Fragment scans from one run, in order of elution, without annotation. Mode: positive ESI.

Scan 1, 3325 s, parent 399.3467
358.722 ... 10000
249.095 ... 7490
277.137 ... 7129
56.940 ... 6318
373.072 ... 6245
356.985 ... 6050
295.175 ... 5552
267.317 ... 4097
221.006 ... 3376
102.089 ... 2754
129.045 ... 2551
70.991 ... 2332
239.056 ... 2246
111.086 ... 2192

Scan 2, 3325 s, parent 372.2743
285.967 ... 10000
110.999 ... 9092
129.036 ... 8477
90.981 ... 6787
101.075 ... 6196
146.947 ... 4844
356.023 ... 4731
285.012 ... 4023
130.046 ... 3511
112.048 ... 2693
57.027 ... 2656
267.090 ... 2502
71.044 ... 2257
73.986 ... 1971

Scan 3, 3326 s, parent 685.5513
570.552 ... 10000
359.109 ... 3596
430.040 ... 3044
355.049 ... 2578
429.067 ... 2489
359.971 ... 2180
73.025 ... 1577
225.129 ... 1539
356.080 ... 1180
272.204 ... 1167
221.105 ... 1085
357.162 ... 1027
94.974 ... 1006
571.139 ... 975

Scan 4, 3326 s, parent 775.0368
509.912 ... 10000
425.794 ... 6748
541.963 ... 6265
577.877 ... 5664
467.907 ... 5298
513.931 ... 5166
715.018 ... 4788
605.067 ... 3430
590.892 ... 3262
552.014 ... 3076
314.290 ... 2979
440.842 ... 2817
482.823 ... 2815
383.894 ... 2700

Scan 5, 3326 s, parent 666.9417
369.410 ... 10000
515.823 ... 2854
542.902 ... 2255
624.901 ... 2230
500.764 ... 1600
473.738 ... 1230
529.906 ... 1083
147.170 ... 879
161.163 ... 797
472.854 ... 777
416.843 ... 773
499.753 ... 625
431.766 ... 602
175.002 ... 536

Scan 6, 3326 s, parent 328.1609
239.072 ... 10000
221.070 ... 6611
225.008 ... 3420
98.964 ... 1532
56.965 ... 966
91.074 ... 884
227.002 ... 764
72.981 ... 748
95.020 ... 577
234.013 ... 540
154.037 ... 514
111.086 ... 503
286.146 ... 449
233.228 ... 406

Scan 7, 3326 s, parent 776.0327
513.925 ... 10000
609.024 ... 6743
718.977 ... 5425
581.989 ... 5054
429.818 ... 4519
517.923 ... 4324
545.810 ... 4211
387.684 ... 4207
428.886 ... 3975
443.722 ... 3774
544.837 ... 3501
580.866 ... 2871
539.966 ... 2827
468.759 ... 2739

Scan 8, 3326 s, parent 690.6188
369.398 ... 10000
183.979 ... 4321
135.158 ... 1835
522.069 ... 1583
580.868 ... 1432
149.097 ... 1373
123.026 ... 1322
549.017 ... 1267
592.433 ... 1236
510.147 ... 1183
102.121 ... 1145
243.167 ... 1127
482.793 ... 1071
511.893 ... 1055

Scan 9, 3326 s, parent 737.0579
658.896 ... 10000
510.862 ... 9272
468.789 ... 5723
553.200 ... 5137
384.663 ... 5088
552.866 ... 4280
584.946 ... 3633
426.675 ... 3186
525.843 ... 2842
620.046 ... 2474
441.748 ... 2371
399.832 ... 2252
483.863 ... 1919
537.807 ... 1884

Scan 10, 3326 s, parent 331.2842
99.017 ... 10000
56.948 ... 2585
149.019 ... 1837
81.034 ... 1586
270.907 ... 1576
313.203 ... 1572
82.967 ... 1567
71.037 ... 1486
229.053 ... 1311
85.029 ... 1277
97.047 ... 1259
108.036 ... 1229
91.098 ... 1084
72.990 ... 1027

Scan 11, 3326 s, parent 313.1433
139.093 ... 10000
203.117 ... 8589
90.924 ... 6387
148.986 ... 5190
226.098 ... 4639
92.046 ... 4231
121.049 ... 4094
81.066 ... 3264
71.099 ... 2803
93.027 ... 2429
185.041 ... 2333
226.951 ... 2323
54.973 ... 2074
225.015 ... 1948

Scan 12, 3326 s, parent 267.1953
56.974 ... 10000
68.960 ... 3933
71.073 ... 3669
138.160 ... 3467
58.043 ... 3293
54.912 ... 2659
226.193 ... 2251
123.053 ... 2157
180.139 ... 2146
59.036 ... 2098
73.104 ... 1991
121.118 ... 1624
107.122 ... 1617
154.180 ... 1604

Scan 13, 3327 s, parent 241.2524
57.011 ... 10000
223.086 ... 7021
185.045 ... 6289
69.080 ... 6146
54.971 ... 5246
97.034 ... 5220
83.028 ... 5180
111.072 ... 4763
105.080 ... 3871
199.064 ... 3388
94.901 ... 3170
93.083 ... 3073
109.102 ... 2874
91.105 ... 2338

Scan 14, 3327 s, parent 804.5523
621.557 ... 10000
804.557 ... 4729
745.617 ... 3860
183.941 ... 2145
146.992 ... 2065
86.030 ... 1111
599.636 ... 1072
607.531 ... 551
551.373 ... 457
495.350 ... 444
88.035 ... 423
95.086 ... 350
496.204 ... 305
716.113 ... 305

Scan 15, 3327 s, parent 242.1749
56.893 ... 10000
88.011 ... 8579
200.051 ... 7123
85.901 ... 6596
188.169 ... 4742
95.123 ... 4464
169.086 ... 4433
141.991 ... 4086
182.000 ... 3966
81.056 ... 3777
98.131 ... 3593
111.105 ... 3527
124.015 ... 3278
185.147 ... 3223

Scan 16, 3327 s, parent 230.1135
100.999 ... 10000
183.965 ... 5079
155.959 ... 4002
114.094 ... 3902
69.025 ... 2706
70.016 ... 2642
212.183 ... 2523
57.020 ... 2461
88.116 ... 2337
202.157 ... 2290
169.861 ... 2059
58.005 ... 1963
146.059 ... 1929
107.941 ... 1733

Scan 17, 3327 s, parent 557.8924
399.771 ... 10000
441.658 ... 2355
372.009 ... 1820
442.057 ... 1622
483.827 ... 1466
398.812 ... 706
525.918 ... 648
357.105 ... 421
400.678 ... 324
384.828 ... 264
398.440 ... 248
403.998 ... 244
399.218 ... 235
442.769 ... 205

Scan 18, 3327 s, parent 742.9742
537.944 ... 10000
619.872 ... 9268
510.742 ... 7002
411.730 ... 5376
495.849 ... 5107
453.744 ... 4690
426.683 ... 2844
494.836 ... 1918
469.012 ... 1903
383.960 ... 1829
482.858 ... 1641
577.935 ... 1599
509.834 ... 1226
425.917 ... 1191

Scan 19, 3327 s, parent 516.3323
102.063 ... 10000
355.317 ... 3130
119.047 ... 2404
88.102 ... 1732
327.229 ... 1069
85.065 ... 861
127.069 ... 613
57.060 ... 604
134.970 ... 533
422.079 ... 334
354.942 ... 294
404.352 ... 256
73.902 ... 239
233.172 ... 226

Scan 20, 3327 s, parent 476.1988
142.072 ... 10000
372.218 ... 7104
226.046 ... 4451
88.088 ... 4170
227.040 ... 3923
241.014 ... 3916
240.091 ... 2932
223.103 ... 2686
224.042 ... 2651
224.951 ... 2495
302.015 ... 2415
300.071 ... 2389
168.038 ... 2036
222.054 ... 1947

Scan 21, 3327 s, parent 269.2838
99.096 ... 10000
54.925 ... 2869
56.995 ... 881
83.041 ... 506
213.146 ... 506
81.018 ... 344
71.009 ... 331
97.122 ... 306
68.993 ... 293
185.084 ... 238
123.056 ... 222
195.031 ... 220

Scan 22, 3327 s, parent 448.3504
149.032 ... 10000
361.918 ... 5596
150.039 ... 3806
72.914 ... 3584
70.967 ... 2808
56.988 ... 2469
99.062 ... 2183
360.838 ... 1599
359.897 ... 1296
344.195 ... 1144
167.101 ... 1138
361.230 ... 1127
228.207 ... 1127
100.053 ... 1089

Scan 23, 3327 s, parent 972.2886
356.815 ... 10000
654.111 ... 5479
384.839 ... 4338
696.105 ... 3518
738.276 ... 3416
464.097 ... 2971
514.813 ... 2725
602.780 ... 2566
929.448 ... 2460
485.539 ... 2455
557.864 ... 2319
756.208 ... 2318
492.784 ... 2214
165.946 ... 2163

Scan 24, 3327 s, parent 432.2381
119.146 ... 10000
135.071 ... 3967
432.243 ... 1406
99.068 ... 1255
73.979 ... 1190
361.846 ... 1168
73.028 ... 1008
214.063 ... 726
271.246 ... 690
166.953 ... 682
57.067 ... 573
281.149 ... 497
415.196 ... 497
344.344 ... 481

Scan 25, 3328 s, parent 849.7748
576.488 ... 10000
550.558 ... 7881
578.661 ... 5000
576.855 ... 3750
549.525 ... 3718
184.036 ... 2854
355.428 ... 1949
135.099 ... 1833
552.609 ... 1736
790.648 ... 1268
551.902 ... 1242
237.071 ... 1239
714.315 ... 1122
240.178 ... 995

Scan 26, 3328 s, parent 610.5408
355.087 ... 10000
239.077 ... 2076
285.058 ... 1667
73.069 ... 1320
148.824 ... 1014
418.963 ... 912
337.297 ... 880
414.960 ... 789
592.497 ... 771
221.131 ... 730
123.152 ... 693
298.995 ... 670
167.111 ... 647
575.558 ... 634

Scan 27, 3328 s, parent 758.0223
184.013 ... 10000
299.104 ... 4509
358.986 ... 2810
552.960 ... 2467
426.711 ... 1587
468.752 ... 1315
384.716 ... 1187
356.771 ... 1136
225.113 ... 1082
385.083 ... 1080
415.209 ... 1037
355.199 ... 922
281.058 ... 915
510.855 ... 909

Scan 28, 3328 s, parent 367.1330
101.073 ... 10000
198.033 ... 6279
197.041 ... 5581
353.663 ... 2245
58.974 ... 1732
56.902 ... 1267
351.366 ... 778
354.036 ... 727
321.934 ... 683
111.073 ... 616
82.944 ... 562
88.056 ... 461
60.077 ... 452
73.999 ... 448

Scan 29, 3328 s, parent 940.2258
620.947 ... 10000
538.916 ... 8838
511.832 ... 7812
496.871 ... 5933
384.684 ... 4187
412.692 ... 4041
621.334 ... 3269
578.840 ... 3237
525.674 ... 3142
427.878 ... 2812
427.436 ... 2659
468.809 ... 2460
356.724 ... 2411
453.673 ... 2400

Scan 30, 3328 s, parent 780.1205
184.142 ... 10000
551.900 ... 6743
88.024 ... 5444
598.597 ... 5205
722.418 ... 4448
576.533 ... 3726
146.950 ... 3184
466.811 ... 3132
583.956 ... 3113
598.257 ... 2812
525.108 ... 2395
509.945 ... 2261
86.109 ... 2024
123.149 ... 1934

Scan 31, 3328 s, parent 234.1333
173.005 ... 10000
155.059 ... 8512
217.059 ... 7182
111.032 ... 5473
83.103 ... 1513
55.017 ... 1403
199.136 ... 1297
57.035 ... 1212
205.890 ... 1196
178.075 ... 1170
71.032 ... 1047
133.077 ... 969
117.082 ... 926
147.073 ... 864

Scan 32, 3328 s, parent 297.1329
227.072 ... 10000
225.081 ... 3306
56.951 ... 2751
54.922 ... 2472
226.079 ... 2291
91.048 ... 2261
283.007 ... 1561
229.022 ... 1377
111.124 ... 1367
71.063 ... 1191
83.016 ... 1016
92.994 ... 992
97.113 ... 974
68.960 ... 969

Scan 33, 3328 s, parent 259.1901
123.022 ... 10000
111.123 ... 8475
217.087 ... 7064
121.155 ... 5112
174.984 ... 5003
107.124 ... 4735
146.993 ... 4456
101.039 ... 4308
95.024 ... 3980
56.960 ... 3893
129.012 ... 3753
203.153 ... 3234
68.951 ... 3125
98.947 ... 3078

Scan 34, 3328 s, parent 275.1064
104.996 ... 10000
197.071 ... 3403
149.012 ... 1825
95.002 ... 1699
257.048 ... 1364
201.157 ... 1309
177.039 ... 904
233.157 ... 712
217.242 ... 682
205.103 ... 648
122.966 ... 636
175.163 ... 592
215.078 ... 588
121.054 ... 571

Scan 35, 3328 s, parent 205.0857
150.079 ... 10000
178.021 ... 9316
148.948 ... 5547
159.885 ... 4629
132.978 ... 4412
187.974 ... 4275
146.079 ... 3870
114.887 ... 3188
118.940 ... 2625
56.920 ... 2288
160.984 ... 2264
81.091 ... 1949
132.096 ... 1942
191.085 ... 1699

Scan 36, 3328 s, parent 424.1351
99.022 ... 10000
353.895 ... 4653
382.008 ... 1092
101.091 ... 1088
353.360 ... 909
102.137 ... 870
56.956 ... 699
55.045 ... 646
89.010 ... 637
355.677 ... 583
352.007 ... 578
133.041 ... 572
352.419 ... 460
357.428 ... 432

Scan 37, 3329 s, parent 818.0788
554.990 ... 10000
586.918 ... 5435
554.000 ... 3892
528.804 ... 3813
760.030 ... 2927
442.842 ... 2844
512.874 ... 2637
523.897 ... 2131
402.741 ... 2126
552.827 ... 2042
527.845 ... 1902
525.922 ... 1838
386.781 ... 1799
501.974 ... 1786

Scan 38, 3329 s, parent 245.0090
99.136 ... 10000
118.902 ... 8998
217.061 ... 6724
54.959 ... 6211
84.097 ... 6102
160.962 ... 5380
111.073 ... 5190
83.084 ... 5185
145.010 ... 4691
189.133 ... 3877
147.094 ... 3803
162.803 ... 3725
107.129 ... 3447
203.031 ... 3070

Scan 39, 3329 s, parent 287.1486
99.021 ... 10000
69.014 ... 5977
111.133 ... 5391
269.005 ... 5238
135.106 ... 3316
160.956 ... 3065
62.942 ... 2880
109.127 ... 2855
125.019 ... 2616
123.098 ... 2459
95.099 ... 2428
56.925 ... 2420
270.839 ... 2106
241.166 ... 1698

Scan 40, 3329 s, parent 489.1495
418.915 ... 10000
105.092 ... 8948
411.101 ... 4553
123.007 ... 3199
401.059 ... 1986
73.032 ... 1646
91.056 ... 1485
393.097 ... 1413
74.050 ... 1090
397.176 ... 1024
325.249 ... 904
119.115 ... 901
127.060 ... 877
372.878 ... 862

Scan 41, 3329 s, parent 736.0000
552.068 ... 10000
467.758 ... 7871
399.086 ... 4214
510.770 ... 4146
524.851 ... 3936
510.313 ... 3616
509.819 ... 3555
183.966 ... 3381
425.869 ... 3315
102.137 ... 3313
658.090 ... 3010
543.123 ... 2668
634.054 ... 2615
496.713 ... 2612

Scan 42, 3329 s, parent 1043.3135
553.036 ... 10000
510.801 ... 5830
525.857 ... 4221
469.113 ... 3088
468.712 ... 2737
426.760 ... 2449
584.983 ... 1678
356.721 ... 1566
551.852 ... 1410
398.850 ... 1377
400.726 ... 1376
427.068 ... 1223
522.762 ... 1021
441.890 ... 980

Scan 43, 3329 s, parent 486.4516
60.071 ... 10000
346.356 ... 2072
403.883 ... 1367
60.998 ... 1333
384.466 ... 1208
102.110 ... 967
341.171 ... 964
109.095 ... 748
88.055 ... 637
469.450 ... 597
193.146 ... 569
285.157 ... 567
427.228 ... 557
298.165 ... 541

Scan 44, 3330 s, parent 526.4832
327.189 ... 10000
89.093 ... 8772
133.115 ... 7407
83.111 ... 6809
372.713 ... 6543
400.976 ... 6377
399.651 ... 4651
371.697 ... 4105
442.913 ... 3855
184.113 ... 3096
230.220 ... 2855
86.890 ... 2594
202.091 ... 2546
399.108 ... 2406

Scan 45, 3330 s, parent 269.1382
98.983 ... 10000
56.938 ... 9209
71.070 ... 5093
100.017 ... 5039
158.104 ... 4724
210.088 ... 2712
153.979 ... 2642
196.217 ... 2612
54.973 ... 2249
95.009 ... 1770
88.080 ... 1704
55.928 ... 1658
169.990 ... 1504
58.089 ... 1450

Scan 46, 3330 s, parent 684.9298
359.921 ... 10000
358.978 ... 9541
430.009 ... 5806
518.788 ... 5806
355.102 ... 5605
356.045 ... 5532
429.006 ... 4189
221.061 ... 3218
224.978 ... 2366
72.891 ... 1790
284.984 ... 1750
221.999 ... 1548
341.043 ... 1465
239.057 ... 1410

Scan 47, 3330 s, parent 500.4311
74.012 ... 10000
75.092 ... 2482
265.093 ... 1110
345.165 ... 870
203.083 ... 855
102.013 ... 712
381.375 ... 638
378.965 ... 629
216.198 ... 474
285.297 ... 449
485.308 ... 443
158.818 ... 438
159.170 ... 373
415.770 ... 346

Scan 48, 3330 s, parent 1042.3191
551.968 ... 10000
467.837 ... 4714
425.815 ... 4678
510.040 ... 3333
383.673 ... 2617
524.964 ... 2278
355.713 ... 2085
508.867 ... 1748
384.021 ... 1495
788.043 ... 1329
557.150 ... 1201
637.884 ... 968
441.486 ... 901
358.925 ... 889

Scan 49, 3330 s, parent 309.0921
59.077 ... 10000
122.990 ... 4316
56.963 ... 1204
117.083 ... 651
96.969 ... 430
133.118 ... 420
83.038 ... 411
95.130 ... 407
121.018 ... 374
109.060 ... 355
212.965 ... 353
249.000 ... 328
111.108 ... 327
71.085 ... 318

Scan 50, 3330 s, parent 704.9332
184.017 ... 10000
185.042 ... 2106
538.843 ... 1416
620.921 ... 1321
511.929 ... 993
497.031 ... 863
384.763 ... 836
454.749 ... 706
412.700 ... 703
511.519 ... 695
468.770 ... 484
483.803 ... 476
539.271 ... 453
337.333 ... 364

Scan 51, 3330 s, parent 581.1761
423.890 ... 10000
381.708 ... 9966
465.840 ... 5938
353.710 ... 3738
197.161 ... 3672
412.020 ... 3406
508.023 ... 2487
411.221 ... 1886
497.854 ... 1798
438.780 ... 1318
549.971 ... 1283
564.401 ... 1162
123.056 ... 1098
507.659 ... 1030

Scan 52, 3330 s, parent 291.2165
121.033 ... 10000
197.129 ... 4509
56.952 ... 2998
104.952 ... 2620
179.107 ... 1299
122.983 ... 1033
109.068 ... 1024
212.909 ... 1002
83.120 ... 954
135.085 ... 917
81.008 ... 881
58.986 ... 880
95.055 ... 836
217.048 ... 828

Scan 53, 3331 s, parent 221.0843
149.025 ... 10000
73.042 ... 2296
91.001 ... 1948
93.016 ... 1282
208.942 ... 1105
74.983 ... 942
177.091 ... 746
56.999 ... 653
121.098 ... 646
139.019 ... 499
73.917 ... 437
109.090 ... 410
97.083 ... 395
81.032 ... 390

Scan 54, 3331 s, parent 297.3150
227.006 ... 10000
54.943 ... 4917
225.037 ... 3879
81.040 ... 3477
56.935 ... 3279
73.035 ... 2341
91.001 ... 2161
282.987 ... 2084
71.095 ... 1736
97.009 ... 1606
69.017 ... 1561
121.103 ... 1168
280.960 ... 1125
225.984 ... 1069

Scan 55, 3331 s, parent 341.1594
98.972 ... 10000
91.063 ... 5435
72.989 ... 5356
325.004 ... 2108
54.922 ... 1699
56.940 ... 1229
95.073 ... 395
81.082 ... 378
85.054 ... 349
83.031 ... 334
69.052 ... 304
225.090 ... 225
66.964 ... 219
122.934 ... 206

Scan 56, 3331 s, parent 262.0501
177.888 ... 10000
99.016 ... 4130
158.869 ... 3379
159.828 ... 2534
220.117 ... 1725
57.016 ... 1617
114.947 ... 1433
244.098 ... 1316
226.053 ... 1268
245.082 ... 1138
173.804 ... 1119
149.939 ... 1101
113.886 ... 1030
70.891 ... 999

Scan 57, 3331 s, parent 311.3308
238.979 ... 10000
221.033 ... 8032
225.079 ... 4265
72.960 ... 1672
56.992 ... 1438
227.085 ... 812
69.005 ... 807
71.044 ... 743
293.221 ... 520
83.000 ... 410
97.050 ... 362
209.134 ... 349
238.088 ... 306
58.981 ... 288

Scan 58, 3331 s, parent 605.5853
605.589 ... 10000
299.268 ... 5215
570.557 ... 5107
346.316 ... 3877
83.048 ... 1843
81.086 ... 1523
570.950 ... 1448
97.119 ... 1425
135.117 ... 1362
95.058 ... 1317
563.918 ... 1271
123.140 ... 1151
265.252 ... 1037
69.019 ... 873

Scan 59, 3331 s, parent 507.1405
123.075 ... 10000
353.783 ... 8647
423.727 ... 7046
382.122 ... 6123
412.379 ... 1879
395.894 ... 1877
412.055 ... 1852
124.074 ... 1770
410.926 ... 1174
480.183 ... 1158
479.854 ... 1065
490.152 ... 1061
396.795 ... 1034
202.076 ... 934

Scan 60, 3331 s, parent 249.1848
57.007 ... 10000
232.026 ... 8662
162.144 ... 5601
204.054 ... 4639
176.048 ... 4309
193.964 ... 3555
190.111 ... 3469
79.037 ... 3411
58.964 ... 3105
100.915 ... 3015
133.943 ... 2964
99.029 ... 2900
137.022 ... 2703
148.091 ... 2542

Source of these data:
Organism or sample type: Homo sapiens
Mass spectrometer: Orbitrap Eclipse
Method: MS/MS in quadrupole linear ion trap
Material: plasma (NIST SRM 1950 reference material)
Title: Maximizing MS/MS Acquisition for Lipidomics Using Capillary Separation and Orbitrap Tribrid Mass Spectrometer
